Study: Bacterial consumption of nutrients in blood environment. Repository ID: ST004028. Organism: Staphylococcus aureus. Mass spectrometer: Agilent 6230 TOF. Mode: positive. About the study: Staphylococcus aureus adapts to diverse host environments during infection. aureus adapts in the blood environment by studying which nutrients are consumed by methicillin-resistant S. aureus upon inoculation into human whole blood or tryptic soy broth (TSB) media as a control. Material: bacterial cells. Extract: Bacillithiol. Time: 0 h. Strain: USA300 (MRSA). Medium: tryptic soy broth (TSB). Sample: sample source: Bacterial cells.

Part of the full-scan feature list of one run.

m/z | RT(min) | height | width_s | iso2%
187.194 | 13.30 | 4.9e6 | 8 | 1
94.099 | 13.30 | 4.5e5 | 11 | -
85.586 | 13.30 | 1.3e5 | 11 | -
113.107 | 13.30 | 3.9e4 | 12 | -
170.167 | 13.31 | 5.1e5 | 14 | -
243.187 | 13.33 | 7.4e4 | 9 | -
197.115 | 13.36 | 5.6e4 | 46 | -
408.268 | 13.36 | 5.2e4 | 6 | -
599.391 | 13.36 | 4.1e4 | 13 | -
241.205 | 13.36 | 3.8e4 | 9 | -
133.133 | 13.38 | 4.7e5 | 21 | -
300.204 | 13.38 | 9.0e4 | 14 | -
134.127 | 13.38 | 5.3e4 | 5 | -
245.237 | 13.40 | 5.8e4 | 11 | -
114.613 | 13.43 | 1.8e5 | 11 | -
228.221 | 13.43 | 1.3e5 | 11 | -
407.280 | 13.45 | 4.8e4 | 11 | -
203.225 | 13.48 | 4.0e5 | 10 | -
216.221 | 13.48 | 7.8e4 | 11 | -
425.292 | 13.51 | 4.5e4 | 14 | -
202.194 | 13.53 | 1.1e5 | 13 | -
143.118 | 13.53 | 6.7e4 | 46 | -
242.237 | 13.55 | 2.6e5 | 12 | -
121.621 | 13.55 | 5.8e4 | 13 | -
243.237 | 13.55 | 4.6e4 | 7 | -
451.307 | 13.58 | 1.1e5 | 13 | -
244.253 | 13.58 | 5.0e4 | 12 | -
243.182 | 13.58 | 4.4e4 | 9 | -
226.159 | 13.58 | 4.3e4 | 13 | -
106.086 | 13.60 | 8.5e4 | 8 | -
259.264 | 13.66 | 1.1e5 | 14 | -
285.280 | 13.71 | 1.6e5 | 14 | -
143.131 | 13.73 | 7.8e4 | 7 | -
477.322 | 13.73 | 4.2e4 | 15 | -
250.183 | 13.83 | 3.9e4 | 118 | -
198.212 | 13.90 | 3.8e4 | 13 | -
239.119 | 13.98 | 4.1e4 | 140 | -
197.108 | 14.30 | 6.8e4 | 74 | -
61.007 | 14.75 | 4.3e4 | 14 | -
197.110 | 15.08 | 7.1e4 | 54 | -
